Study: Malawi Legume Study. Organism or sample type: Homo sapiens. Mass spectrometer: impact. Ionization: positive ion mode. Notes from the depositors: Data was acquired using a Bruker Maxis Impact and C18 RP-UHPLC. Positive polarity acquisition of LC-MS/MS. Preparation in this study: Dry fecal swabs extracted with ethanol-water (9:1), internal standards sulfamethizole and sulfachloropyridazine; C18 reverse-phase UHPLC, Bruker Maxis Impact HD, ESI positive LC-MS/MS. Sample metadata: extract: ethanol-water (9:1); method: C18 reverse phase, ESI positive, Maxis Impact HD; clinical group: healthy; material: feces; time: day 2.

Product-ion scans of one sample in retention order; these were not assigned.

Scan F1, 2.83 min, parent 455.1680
120.0845(0.109),136.0799(0.119),142.1163(0.054),147.0500(0.061),164.0732(0.100),172.0854(0.098),179.0001(0.063),186.0583(0.067),215.1415(0.107),228.0758(0.169),231.0899(0.100),270.1035(0.086),271.0862(0.182),287.0749(0.058),297.0669(0.073),306.2148(0.088),307.2345(0.079),314.0859(0.167),320.1001(0.067),332.1026(1.000),333.1029(0.288),352.9462(0.060),399.6849(0.061),408.9490(0.054),425.1975(0.058),433.0037(0.060),435.2117(0.061),455.1635(0.073)

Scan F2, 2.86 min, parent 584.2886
120.0538(0.078),135.0789(0.089),147.0481(0.367),148.0543(0.118),164.1107(0.477),165.1148(0.094),182.1203(0.231),200.1321(0.193),201.1456(0.105),204.1016(0.180),205.1099(0.180),221.1277(0.105),238.7730(0.080),258.1080(0.089),273.1699(0.123),275.1748(0.212),292.2033(0.359),342.2572(0.083),384.2271(0.306),385.2247(0.134),421.2239(0.164),437.9546(0.080),530.2646(0.571),531.2137(0.188),531.2735(0.113),532.2255(0.161),566.2809(0.193),584.2931(1.000)

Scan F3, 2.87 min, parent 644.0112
91.0592(0.086),101.0769(0.103),167.1210(0.096),178.1409(0.100),181.0675(0.093),187.9637(0.103),204.1521(0.093),313.2169(0.093),323.0766(0.100),377.1610(0.106),379.1630(0.113),384.1931(0.090),409.0418(0.110),413.9833(0.100),442.9780(0.126),443.1301(0.100),449.1377(0.086),474.2965(0.136),479.0766(0.113),490.6705(0.123),508.2683(0.096),520.8885(0.110),586.1823(0.113),617.8123(0.093),618.8255(0.193),634.8526(0.093),641.0018(0.133),644.0167(1.000)

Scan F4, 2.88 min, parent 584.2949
147.0473(0.287),164.1097(0.204),182.1135(0.047),204.1050(0.154),205.1100(0.056),210.1112(0.030),218.1405(0.116),275.1728(0.099),292.1918(0.038),366.2249(0.053),384.2299(0.271),385.2315(0.053),402.2283(0.043),420.2439(0.029),428.0852(0.036),438.2438(0.119),439.2480(0.028),530.2645(0.673),530.3197(0.044),531.2158(0.050),531.2682(0.266),532.2778(0.074),542.1268(0.028),548.2698(0.066),552.5868(0.030),579.7622(0.027),582.2482(0.030),584.2971(1.000)

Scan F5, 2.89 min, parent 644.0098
110.0757(0.060),140.0837(0.077),159.1141(0.060),162.0549(0.056),164.1085(0.069),170.1391(0.054),177.0549(0.056),190.0719(0.058),225.1103(0.077),294.9510(0.054),295.0838(0.073),301.2932(0.060),318.1365(0.065),366.1797(0.067),427.3964(0.054),459.2826(0.069),487.1660(0.063),492.5583(0.060),501.9723(0.073),514.9192(0.054),536.7345(0.058),541.9305(0.056),569.3462(0.063),569.9779(0.056),590.2811(0.077),602.0130(0.093),641.0054(0.161),644.0084(1.000)

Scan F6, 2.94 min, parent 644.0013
84.0475(0.405),167.1234(0.380),169.1027(0.329),169.1317(0.696),181.9798(0.316),201.1043(0.316),217.1227(0.380),243.1233(0.304),292.2312(0.291),308.1614(0.430),316.9011(0.329),392.9503(0.316),393.9618(0.342),403.8283(0.304),446.1338(0.316),493.1228(0.342),530.7829(0.405),549.6214(0.380),572.6077(0.380),585.7153(0.367),590.0383(0.316),602.0188(1.000),628.0241(0.582),628.1091(0.304),641.0140(0.949),641.5194(0.443),641.7579(0.329),642.0132(0.304)

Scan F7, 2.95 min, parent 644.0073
166.1042(0.060),178.0644(0.066),204.1039(0.107),212.0726(0.062),324.0118(0.054),344.1687(0.056),351.9756(0.056),394.2045(0.058),437.1875(0.072),441.0079(0.058),456.8208(0.062),457.9712(0.054),471.4682(0.062),483.0648(0.056),501.5271(0.081),586.1087(0.062),596.5081(0.054),599.6602(0.076),602.0023(0.120),602.1789(0.068),602.3529(0.064),635.3406(0.060),640.8213(0.054),641.0090(0.192),641.5024(0.130),642.2290(0.060),642.3545(0.103),644.0146(1.000)

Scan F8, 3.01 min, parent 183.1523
77.0057(0.049),85.0699(0.071),102.9742(0.029),116.9861(0.026),123.0821(0.026),136.0797(0.041),141.9583(0.031),152.0055(0.049),156.1173(0.036),156.1414(1.000),157.1482(0.066),159.9736(0.133),160.9873(0.032),162.0084(0.031),165.0542(0.047),173.1408(0.042),178.0123(0.031),179.9872(0.052),183.1514(0.554)

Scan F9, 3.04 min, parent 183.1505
77.0117(0.061),83.0888(0.054),84.9637(0.059),95.0218(0.066),97.9731(0.143),101.9519(0.040),110.9651(0.073),112.9567(0.038),113.9613(0.070),123.0520(0.077),133.9863(0.059),141.9594(0.117),143.0924(0.070),155.9727(0.047),156.1422(1.000),157.1465(0.087),159.9718(0.289),160.9751(0.040),161.0899(0.056),161.9567(0.075),162.0174(0.059),168.0592(0.061),177.9873(0.115),183.1544(0.838)

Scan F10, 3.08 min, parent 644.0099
149.1047(0.064),182.9689(0.078),212.9203(0.064),238.9569(0.075),257.1974(0.080),266.1270(0.064),294.0841(0.073),308.8971(0.064),335.0944(0.078),371.2194(0.071),378.1643(0.078),393.9761(0.064),398.2048(0.071),429.2462(0.075),464.1324(0.064),482.7523(0.092),507.0837(0.078),519.1493(0.066),567.3824(0.087),578.1240(0.064),578.1846(0.068),584.4650(0.066),602.0070(0.122),623.1597(0.066),628.0286(0.066),641.2009(0.089),641.3657(0.101),644.0186(1.000)

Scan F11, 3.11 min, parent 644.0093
326.1271(0.071),336.9633(0.079),339.2197(0.134),342.0531(0.079),373.9709(0.086),475.7518(0.123),479.3281(0.068),482.1265(0.063),487.2865(0.076),488.5358(0.068),489.8655(0.063),495.5498(0.071),503.0094(0.086),520.0176(0.118),532.2027(0.084),532.6757(0.084),535.7041(0.073),544.4319(0.086),567.4288(0.084),576.9906(0.089),577.1135(0.071),579.1492(0.076),602.0124(0.123),630.2424(0.073),640.9908(0.191),641.3932(0.073),641.9882(0.065),644.0131(1.000)

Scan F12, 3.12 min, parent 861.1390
120.0866(0.108),130.0684(0.074),136.0819(0.132),136.1229(0.089),157.0668(0.077),169.0989(0.094),170.0447(0.072),397.1595(0.070),420.2378(0.079),485.0021(0.084),622.0476(0.072),651.9750(0.091),671.3069(0.070),714.9300(0.127),724.0583(0.079),732.3864(0.072),736.6473(0.096),749.7506(0.079),797.8545(0.082),814.1442(0.074),827.8904(0.103),833.3445(0.074),833.6091(0.077),853.9822(0.079),855.5948(0.089),856.3752(0.118),858.4557(0.079),861.1364(1.000)

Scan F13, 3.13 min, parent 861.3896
86.1019(0.047),119.0466(0.038),132.0846(0.050),136.0749(0.136),147.0524(0.052),159.0972(0.097),177.0618(0.043),231.1369(0.041),363.8577(0.041),402.6976(0.040),455.2699(0.040),554.7000(0.039),622.0199(0.059),688.5934(0.051),733.2927(0.041),735.3565(0.049),785.3501(0.040),789.4610(0.045),795.8699(0.046),805.6918(0.040),828.3627(0.040),832.1147(0.063),845.3095(0.045),852.4020(0.050),854.6429(0.039),856.3971(0.043),856.6327(0.047),861.3890(1.000)

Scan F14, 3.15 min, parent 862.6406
86.1008(0.062),120.0848(0.140),130.0700(0.183),136.0774(0.157),145.0488(0.062),159.0000(0.058),159.0933(0.091),183.1541(0.077),197.1095(0.092),254.1504(0.062),279.1569(0.065),280.1422(0.087),500.2752(0.070),507.8249(0.067),644.0427(0.062),660.7764(0.085),760.0817(0.060),776.3757(0.058),800.8730(0.068),813.3774(0.065),835.6385(0.067),847.4796(0.063),854.1581(0.075),856.8879(0.121),858.9814(0.060),860.8896(0.473),861.1365(1.000),862.6277(0.070)

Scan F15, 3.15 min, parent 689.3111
76.1007(0.050),86.1019(0.093),120.0859(0.514),121.0887(0.091),130.0687(0.268),132.0847(0.068),136.0824(0.363),159.0711(0.066),159.0967(0.267),191.1235(0.076),210.1620(0.058),219.1136(0.053),227.1918(0.054),301.1733(0.053),432.2505(0.055),465.2286(0.053),476.2452(0.055),487.7770(0.049),526.2352(0.057),536.1503(0.058),657.3273(0.059),666.3210(0.063),675.6118(0.053),683.5109(0.073),684.8354(0.062),685.9098(0.061),686.1100(0.058),689.3151(1.000)

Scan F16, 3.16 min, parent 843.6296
84.0474(0.192),120.0847(0.207),126.0608(0.167),129.0678(0.148),130.0671(0.153),135.0711(0.158),136.0806(0.158),212.0426(0.167),251.1625(0.182),258.1295(0.148),301.1762(0.177),379.2065(0.148),447.8187(0.158),449.2975(0.148),481.1260(0.182),504.2592(0.172),574.2245(0.197),584.0269(0.187),622.0425(0.158),722.2615(0.167),788.3198(0.182),800.3858(0.153),802.3281(0.305),819.3561(0.153),839.3751(0.236),840.2354(0.163),840.4651(0.158),843.6312(1.000)

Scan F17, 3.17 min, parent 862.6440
130.0689(0.141),136.0785(0.113),159.0928(0.165),197.1057(0.054),270.1106(0.054),279.1581(0.064),324.1728(0.045),410.2254(0.045),417.3721(0.045),438.2217(0.052),537.4659(0.050),550.1740(0.053),619.5311(0.048),623.0873(0.044),702.0690(0.044),763.6187(0.045),764.1184(0.048),801.4501(0.069),818.0375(0.050),834.6978(0.045),842.6019(0.054),843.9935(0.052),846.7420(0.053),850.6107(0.050),859.5486(0.050),860.8873(0.620),861.1395(1.000),862.6413(0.171)

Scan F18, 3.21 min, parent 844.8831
112.0844(0.064),120.0860(0.070),130.0698(0.081),133.0921(0.047),136.0804(0.148),159.0911(0.099),186.0883(0.067),217.1411(0.047),230.1124(0.062),282.1535(0.056),320.1059(0.045),326.1520(0.053),446.1353(0.051),457.1903(0.047),548.3041(0.047),560.5392(0.049),602.0057(0.049),618.0377(0.093),627.4315(0.066),810.9490(0.049),825.1085(0.049),832.8860(0.060),837.1429(0.082),839.5924(0.049),843.0538(0.053),843.1165(0.286),843.3812(1.000),844.8855(0.082)

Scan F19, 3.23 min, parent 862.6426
119.0541(0.035),120.0862(0.122),130.0698(0.084),132.0881(0.056),136.0788(0.074),142.1041(0.029),159.0953(0.185),187.0762(0.059),197.1070(0.038),210.0962(0.030),225.1712(0.037),304.1295(0.033),622.0296(0.047),797.3580(0.036),835.4799(0.030),836.3859(0.044),846.8674(0.029),847.4516(0.035),850.3900(0.059),854.3853(0.031),854.6507(0.033),855.3850(0.061),856.6324(0.034),857.8792(0.031),860.8875(0.655),861.0272(0.041),861.1400(1.000),862.6393(0.090)

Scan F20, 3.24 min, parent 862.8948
86.1018(0.028),112.0901(0.026),120.0826(0.020),130.0674(0.025),136.0783(0.056),159.0943(0.137),172.1092(0.023),854.3864(0.037),856.8873(0.031),860.8838(0.443),861.1395(0.837),861.3893(1.000),862.8885(0.033)

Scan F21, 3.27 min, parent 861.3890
86.1006(0.062),120.0843(0.032),130.0689(0.027),132.0825(0.022),136.0780(0.071),159.0959(0.087),170.0635(0.022),191.1285(0.019),279.1572(0.025),280.1653(0.020),307.1477(0.016),308.1389(0.020),325.1723(0.023),577.9456(0.019),622.0419(0.018),833.6309(0.021),842.8031(0.017),845.8834(0.017),850.1323(0.033),854.3615(0.016),857.1171(0.019),857.3864(0.028),857.5941(0.019),857.6345(0.020),857.8801(0.027),858.1557(0.019),858.3934(0.034),861.3896(1.000)

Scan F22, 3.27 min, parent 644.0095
81.0781(0.077),148.0558(0.059),169.1370(0.062),227.1111(0.097),269.0314(0.059),283.0511(0.062),305.1865(0.073),321.0397(0.077),327.8480(0.059),367.1604(0.062),391.1598(0.073),394.0121(0.077),396.8920(0.064),403.6590(0.066),463.4978(0.059),468.0839(0.066),484.9123(0.073),488.2311(0.057),498.2511(0.125),499.2487(0.064),547.1248(0.073),629.0092(0.059),636.2964(0.059),641.0204(0.105),642.1223(0.073),642.2807(0.134),642.3340(0.121),644.0118(1.000)

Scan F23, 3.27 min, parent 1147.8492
231.1096(0.046),292.1455(0.083),330.2122(0.053),469.0327(0.046),557.0330(0.046),579.0948(0.048),626.4141(0.062),644.2921(0.045),768.0692(0.051),833.8292(0.046),843.1173(0.058),852.5574(0.045),861.1462(0.051),863.1594(0.070),909.3397(0.046),990.9919(0.053),996.8055(0.056),1000.9586(0.051),1001.4080(0.048),1034.0833(0.048),1081.2103(0.051),1088.2150(0.045),1094.5220(0.045),1135.5410(0.051),1135.8539(0.043),1142.8320(0.045),1143.8334(0.070),1147.8508(1.000)

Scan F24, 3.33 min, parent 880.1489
136.0822(0.195),153.0681(0.195),308.1354(0.176),433.0763(0.152),458.8638(0.171),507.8557(0.148),536.9036(0.162),619.7438(0.148),640.2169(0.152),651.7353(0.233),680.2619(0.219),720.2000(0.148),741.0991(0.200),788.0654(0.152),829.2938(0.148),833.5637(0.167),835.8735(0.167),860.3943(0.186),862.0911(0.148),866.9044(0.162),870.3544(0.148),870.8635(0.200),870.9304(0.210),875.3820(0.214),875.8831(0.210),877.1374(0.162),877.3854(0.271),880.1536(1.000)

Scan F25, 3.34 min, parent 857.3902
86.1011(0.202),120.0852(0.590),130.0677(0.727),132.0758(0.213),136.0791(0.792),159.0953(1.000),175.1276(0.235),191.1240(0.312),209.0992(0.235),233.1386(0.268),237.1750(0.202),261.1334(0.350),288.1199(0.213),299.0668(0.202),308.1300(0.224),397.1929(0.219),514.0816(0.202),601.3284(0.273),604.2597(0.213),642.2346(0.219),652.8089(0.219),700.9399(0.208),722.6105(0.213),797.9434(0.273),824.6434(0.202),840.3918(0.213),854.6575(0.388),857.3899(0.672)

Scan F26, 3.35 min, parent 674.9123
86.1014(0.051),120.0834(0.387),130.0672(0.211),132.0893(0.039),136.0794(0.275),141.1068(0.049),159.0954(0.211),169.0660(0.083),191.1221(0.063),209.1047(0.040),221.0837(0.040),235.1153(0.064),276.1208(0.039),276.1612(0.039),299.2570(0.045),308.1345(0.074),325.1619(0.046),413.2585(0.039),469.1441(0.048),556.3344(0.045),642.8022(0.049),647.7863(0.040),660.3231(0.039),665.4744(0.046),669.5123(0.050),671.5075(0.077),671.7017(0.044),674.9087(1.000)

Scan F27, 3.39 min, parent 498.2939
86.1015(0.195),101.0764(0.334),160.1341(0.087),177.0579(0.063),183.1153(0.204),197.1360(0.075),211.1106(0.112),228.0315(0.064),270.1635(0.070),271.1603(0.216),271.1877(0.106),272.1720(0.066),288.2020(0.103),339.0940(0.064),339.1666(1.000),340.1649(0.174),388.4586(0.057),420.9600(0.085),424.2581(0.085),452.2594(0.106),453.2504(0.099),462.2722(0.084),481.2712(0.091),482.2770(0.064),493.2472(0.070),495.1492(0.082),496.1106(0.064),498.2976(0.188)

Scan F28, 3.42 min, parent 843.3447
120.0836(0.072),130.0673(0.153),132.0839(0.081),136.0778(0.096),137.0833(0.068),157.1105(0.075),159.0943(0.149),185.1045(0.079),205.1028(0.077),253.1637(0.094),259.1264(0.072),297.1655(0.068),433.1741(1.000),434.1348(0.075),434.1761(0.271),435.1759(0.113),465.2581(0.077),615.3228(0.073),617.3052(0.073),708.8079(0.087),766.6906(0.094),820.8392(0.070),826.1691(0.089),827.0359(0.072),836.9008(0.094),837.6382(0.073),838.8467(0.087),839.1273(0.126)

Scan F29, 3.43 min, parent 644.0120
86.1017(0.078),121.0016(0.091),146.0600(0.066),167.0718(0.062),201.0680(0.075),204.0722(0.066),208.1064(0.057),209.0806(0.064),229.1603(0.084),294.0221(0.064),343.9008(0.057),349.1017(0.057),358.0757(0.068),379.0714(0.059),395.1566(0.071),402.9016(0.073),432.8994(0.057),538.9395(0.057),544.3138(0.064),551.8390(0.071),564.3745(0.059),566.8155(0.071),626.2842(0.062),637.9562(0.075),640.7316(0.059),641.3962(0.080),642.2867(0.064),644.0112(1.000)

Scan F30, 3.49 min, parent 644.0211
137.9792(0.558),177.0607(0.519),186.9997(0.615),215.1315(0.596),311.0327(0.519),326.0567(0.596),328.0782(0.538),375.1180(0.596),416.7365(0.519),465.4959(0.885),475.1696(0.615),487.1031(0.692),494.2473(0.538),524.7971(0.731),542.8297(0.558),545.2247(0.711),549.8109(0.711),563.8372(0.558),573.6420(0.577),592.2693(0.615),599.7739(0.827),602.0162(0.885),622.0218(0.711),634.3659(0.635),637.8604(1.000),641.0034(0.769),641.5053(0.846),642.3331(0.577)

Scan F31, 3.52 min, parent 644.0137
86.0958(0.079),181.1003(0.082),203.1014(0.106),244.9858(0.079),245.0225(0.119),296.0649(0.085),301.1359(0.091),305.0654(0.115),314.0711(0.082),315.1369(0.109),316.9314(0.079),328.1831(0.085),339.2128(0.097),352.9403(0.079),372.1065(0.085),376.9105(0.082),390.0864(0.082),483.1731(0.082),551.5928(0.094),565.7864(0.091),578.6201(0.082),588.2026(0.100),602.0311(0.097),607.9581(0.079),622.0488(0.079),631.5182(0.085),642.3537(0.082),644.0118(1.000)

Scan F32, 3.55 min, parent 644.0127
104.1110(0.066),110.0785(0.122),171.0656(0.066),185.1298(0.080),199.0383(0.066),222.0932(0.077),229.1450(0.074),254.9812(0.064),256.1695(0.077),291.0020(0.066),299.1422(0.109),307.9529(0.066),311.0718(0.064),311.9158(0.090),451.0549(0.072),506.5276(0.069),509.7664(0.101),547.7573(0.080),552.6599(0.096),564.1805(0.072),584.2901(0.098),584.5524(0.074),605.7624(0.088),640.9703(0.074),641.0079(0.082),641.3762(0.088),642.3840(0.066),644.0106(1.000)

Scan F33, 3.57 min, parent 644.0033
119.0518(0.058),187.1107(0.058),204.9775(0.062),223.1619(0.107),249.1510(0.058),266.1559(0.071),310.9980(0.067),333.9452(0.080),339.1360(0.060),347.7682(0.111),365.2499(0.076),417.2216(0.058),468.2721(0.056),475.1342(0.073),498.3906(0.062),509.1433(0.058),520.2612(0.076),546.6097(0.062),564.8879(0.058),591.1614(0.060),591.3717(0.058),602.0089(0.116),622.0286(0.060),629.1641(0.058),641.0139(0.172),641.5140(0.085),642.0041(0.060),644.0089(1.000)

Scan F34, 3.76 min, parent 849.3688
134.0407(0.107),147.0496(0.450),148.0510(0.097),177.0570(1.000),178.0660(0.079),256.0607(0.125),263.0627(0.092),265.1439(0.099),315.1378(0.120),323.0916(0.598),324.1035(0.086),423.1708(0.097),439.1862(0.580),440.1940(0.247),441.2001(0.081),471.1570(0.089),490.4822(0.086),545.1426(0.099),585.2236(0.252),586.2315(0.158),587.2471(0.196),615.2344(0.308),646.2499(0.099),673.3226(0.117),821.9496(0.099),845.1349(0.104),846.4243(0.092),849.3680(0.710)

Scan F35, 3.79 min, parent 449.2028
117.0420(0.116),119.0633(0.067),133.0580(0.053),136.0861(0.051),145.0331(0.208),165.0554(0.050),177.0577(1.000),178.0606(0.164),192.0641(0.057),194.1132(0.057),200.0388(0.061),201.1143(0.050),209.1127(0.072),216.0577(0.053),257.0858(0.076),269.0351(0.072),286.9082(0.069),292.1384(0.097),308.0633(0.051),359.2427(0.070),361.1143(0.053),386.7920(0.051),386.9905(0.055),412.2831(0.057),413.2188(0.118),432.2426(0.061),439.9643(0.065),440.1846(0.072)

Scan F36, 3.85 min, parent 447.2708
130.1072(0.099),141.0762(0.099),145.0323(0.087),149.0199(0.112),153.0078(0.083),177.0316(0.096),177.0559(0.256),187.1089(0.090),192.8810(0.096),197.1399(0.093),201.0618(0.099),236.0467(0.093),244.0124(0.093),247.9509(0.138),253.1821(0.154),268.0092(0.099),306.3773(0.087),335.1381(0.099),342.1523(0.103),359.2381(0.087),392.1123(0.090),393.8239(0.096),395.2333(0.099),404.0976(0.106),412.2796(0.131),413.1721(0.106),445.1650(0.087),447.2683(1.000)

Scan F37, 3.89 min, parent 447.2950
86.1069(0.085),109.1032(0.072),177.0580(0.196),204.0862(0.069),243.1446(0.096),246.9831(0.063),250.9324(0.063),261.1573(0.066),263.9708(0.074),270.1258(0.102),271.9799(0.069),287.1408(0.083),291.1978(0.083),323.0891(0.141),361.1630(0.088),365.1234(0.066),366.1613(0.074),370.9677(0.080),378.6830(0.074),385.2375(0.072),389.1659(0.105),392.0400(0.085),398.8314(0.088),411.2843(0.069),421.5177(0.105),445.1696(0.063),445.2733(0.141),447.2906(1.000)

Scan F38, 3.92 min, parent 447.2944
107.0912(0.064),113.0225(0.053),136.9207(0.079),161.0685(0.053),177.0563(0.207),204.8886(0.066),225.0590(0.058),237.1823(0.053),251.1247(0.068),277.1310(0.064),293.2140(0.051),303.9429(0.051),312.0521(0.051),328.1900(0.053),331.2206(0.092),337.2091(0.051),342.1251(0.053),347.9138(0.092),372.1483(0.053),398.4591(0.088),409.4939(0.058),413.0291(0.053),421.4738(0.056),427.1025(0.068),428.2373(0.058),429.1368(0.090),434.1491(0.081),447.2901(1.000)

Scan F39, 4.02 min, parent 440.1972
87.0611(0.036),97.0687(0.030),98.0616(0.032),117.0376(0.068),118.1264(0.047),129.0754(0.029),138.0246(0.038),145.0312(0.198),147.0398(0.057),168.0889(0.029),177.0566(1.000),178.0584(0.078),185.0925(0.031),214.9181(0.047),243.0616(0.030),247.1460(0.052),256.0960(0.036),265.1594(0.038),291.1338(0.046),293.0755(0.047),325.1133(0.051),351.0862(0.219),352.0862(0.077),352.2395(0.030),377.1761(0.063),381.7390(0.043),387.9980(0.033),421.1785(0.044)

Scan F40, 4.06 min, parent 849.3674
147.0467(0.332),148.0509(0.128),173.1365(0.104),177.0582(0.884),218.1233(0.110),228.1044(0.137),261.1234(0.262),265.1621(0.165),291.1364(0.424),293.0816(0.201),294.0839(0.149),297.1138(0.125),307.0961(0.186),323.0922(0.235),325.1079(0.735),326.1097(0.104),351.0890(0.723),352.0927(0.134),400.1932(0.131),413.2215(0.146),439.1870(0.488),521.4006(0.119),522.0754(0.104),589.2576(0.107),615.2307(0.177),712.1144(0.168),783.6804(0.113),849.3678(1.000)

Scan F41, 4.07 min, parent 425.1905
86.0123(0.095),117.0395(0.120),136.9803(0.075),145.0305(0.160),147.0464(0.627),150.0685(0.080),159.1219(0.075),177.0563(1.000),187.0391(0.080),225.1063(0.083),229.1606(0.083),251.0720(0.089),261.2200(0.089),265.0835(0.075),293.0845(0.089),293.1060(0.077),293.2368(0.075),294.0816(0.092),305.1001(0.129),310.0837(0.126),314.2096(0.083),325.0655(0.077),325.1080(0.140),338.2981(0.172),351.0836(0.178),353.2562(0.115),371.2651(0.089),394.0066(0.086)

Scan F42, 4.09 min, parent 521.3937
107.9820(0.103),129.1052(0.162),133.1023(0.088),145.1046(0.219),147.1191(0.172),147.1549(0.091),159.1139(0.091),161.1328(0.091),169.1368(0.094),183.1061(0.088),201.1657(0.094),203.1480(0.097),221.0514(0.088),247.1656(0.097),255.1367(0.088),282.0969(0.088),312.3495(0.094),394.0894(0.091),406.1544(0.103),469.3055(0.094),484.2095(0.116),485.3685(0.169),486.3839(0.112),503.3893(0.544),504.3360(0.103),504.3959(0.281),510.1366(0.091),521.3911(1.000)

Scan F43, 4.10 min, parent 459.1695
87.0585(0.052),137.0647(0.045),145.0301(0.076),164.0673(0.050),177.0579(0.162),191.1154(0.050),194.0331(0.071),199.1848(0.060),204.9029(0.045),206.1261(0.089),207.0831(0.047),231.9807(0.045),249.0882(0.048),254.0623(0.048),295.0331(0.048),295.2675(0.052),303.0151(0.058),314.1697(0.048),323.0284(0.048),364.1366(0.061),368.0651(0.056),372.1365(0.086),384.3240(0.048),416.4276(0.073),418.1846(0.063),436.6592(0.060),457.3207(0.082),459.1686(1.000)

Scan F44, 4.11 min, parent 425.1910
123.1211(0.093),140.0700(0.090),145.0308(0.273),147.0485(0.875),149.0652(0.093),150.0276(0.100),156.1002(0.118),159.0331(0.100),174.0510(0.111),177.0582(1.000),178.0586(0.111),198.0836(0.086),201.0561(0.111),224.9377(0.086),235.0775(0.104),260.9837(0.090),302.1606(0.118),308.0723(0.498),313.1248(0.093),313.1958(0.107),338.3042(0.266),351.0910(0.173),364.1425(0.111),395.0550(0.114),409.3759(0.211),420.0366(0.093),420.8964(0.111),422.1670(0.156)

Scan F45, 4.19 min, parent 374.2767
107.0907(0.162),119.0890(0.186),133.1049(0.126),135.1200(0.146),145.1066(0.156),147.1204(0.188),157.1040(0.079),159.1201(0.106),161.1348(0.109),169.1029(0.151),185.1349(0.143),187.1495(0.084),195.1392(0.107),211.1510(0.209),213.1647(0.099),225.1670(0.086),229.1629(0.157),245.1557(0.129),247.1721(0.447),248.1746(0.093),261.1882(0.074),319.2460(0.072),337.2519(0.179),338.2542(0.075),355.2628(1.000),356.2713(0.241),357.2722(0.087),374.2762(0.441)

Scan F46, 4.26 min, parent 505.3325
101.0791(0.062),126.0254(0.066),135.1155(0.109),140.0705(0.060),157.0801(0.051),158.1002(0.064),191.1082(0.066),207.1236(0.060),208.0876(0.058),213.1628(0.051),299.1294(0.056),312.9745(0.062),325.1602(0.086),371.1449(0.060),381.3129(0.062),383.7033(0.060),397.0388(0.056),409.0497(0.062),415.2539(0.062),417.7579(0.056),421.1568(0.064),446.2328(0.079),453.1138(0.056),456.9758(0.054),489.2780(0.056),501.4288(0.062),502.2158(0.056),505.3307(1.000)

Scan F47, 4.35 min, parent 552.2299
145.0348(0.046),177.0570(0.084),187.1502(0.046),203.1772(0.045),243.2131(0.055),288.1348(0.053),321.2558(0.045),345.1795(0.049),349.0634(0.053),349.1684(0.059),357.2802(0.069),395.2283(0.341),396.2312(0.051),413.2379(0.437),414.2474(0.108),431.2452(0.415),432.2476(0.052),449.2494(0.079),493.1917(0.244),494.1910(0.091),494.3415(0.047),497.1599(0.047),511.2045(0.355),512.2050(0.064),529.2133(1.000),530.2186(0.400),531.2108(0.229),549.3784(0.046)

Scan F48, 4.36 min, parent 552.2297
136.9208(0.037),161.1379(0.081),173.0907(0.036),175.1505(0.057),177.0592(0.063),201.1667(0.045),255.0762(0.040),267.0925(0.043),269.1048(0.055),395.2248(0.175),396.2319(0.076),412.2224(0.034),413.2356(0.560),414.2398(0.103),414.2947(0.048),415.2937(0.034),431.2469(0.237),432.2520(0.052),493.1915(0.260),494.1876(0.106),511.2053(0.442),512.1996(0.094),513.2225(0.041),529.2131(1.000),530.2177(0.288),531.2106(0.064),547.2205(0.083),552.2281(0.066)

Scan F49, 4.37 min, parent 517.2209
76.0450(0.109),115.9613(0.094),119.0878(0.082),125.1030(0.070),142.9424(1.000),145.1008(0.073),147.0421(0.091),149.1358(0.073),160.9561(0.103),167.0769(0.073),201.1703(0.091),215.1732(0.079),222.0728(0.073),242.1832(0.073),253.1018(0.073),280.1745(0.094),281.0610(0.091),283.9019(0.088),302.9356(0.082),339.2697(0.138),429.0719(0.076),437.2647(0.079),449.6554(0.070),472.2213(0.082),480.7907(0.070),497.2400(0.073),503.3523(0.161),517.2271(0.276)

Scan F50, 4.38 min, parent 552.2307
135.1210(0.057),154.9348(0.028),161.1358(0.073),186.1224(0.029),217.2001(0.027),269.1047(0.031),350.0740(0.036),395.2263(0.173),396.2279(0.091),411.2247(0.032),413.2332(0.298),414.2399(0.102),415.2290(0.031),417.1273(0.036),431.2529(0.135),432.2492(0.091),449.2545(0.035),493.1967(0.233),494.1946(0.040),495.1841(0.033),511.2053(0.240),512.2056(0.036),512.2678(0.030),513.2013(0.066),529.2153(1.000),530.2191(0.158),531.2139(0.122),552.2360(0.032)

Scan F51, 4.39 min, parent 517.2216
110.1093(0.082),135.1087(0.079),142.9429(1.000),160.9485(0.138),169.1017(0.167),176.1431(0.073),183.1180(0.082),186.1339(0.088),201.0396(0.082),207.2194(0.102),228.0371(0.096),240.0528(0.082),299.1033(0.090),342.3190(0.079),349.1362(0.076),354.1560(0.082),398.2685(0.082),399.1906(0.073),408.0900(0.093),416.2603(0.079),419.2540(0.104),421.2346(0.071),426.3022(0.079),469.2210(0.093),471.1184(0.082),483.1703(0.121),514.2692(0.104),517.2232(0.641)
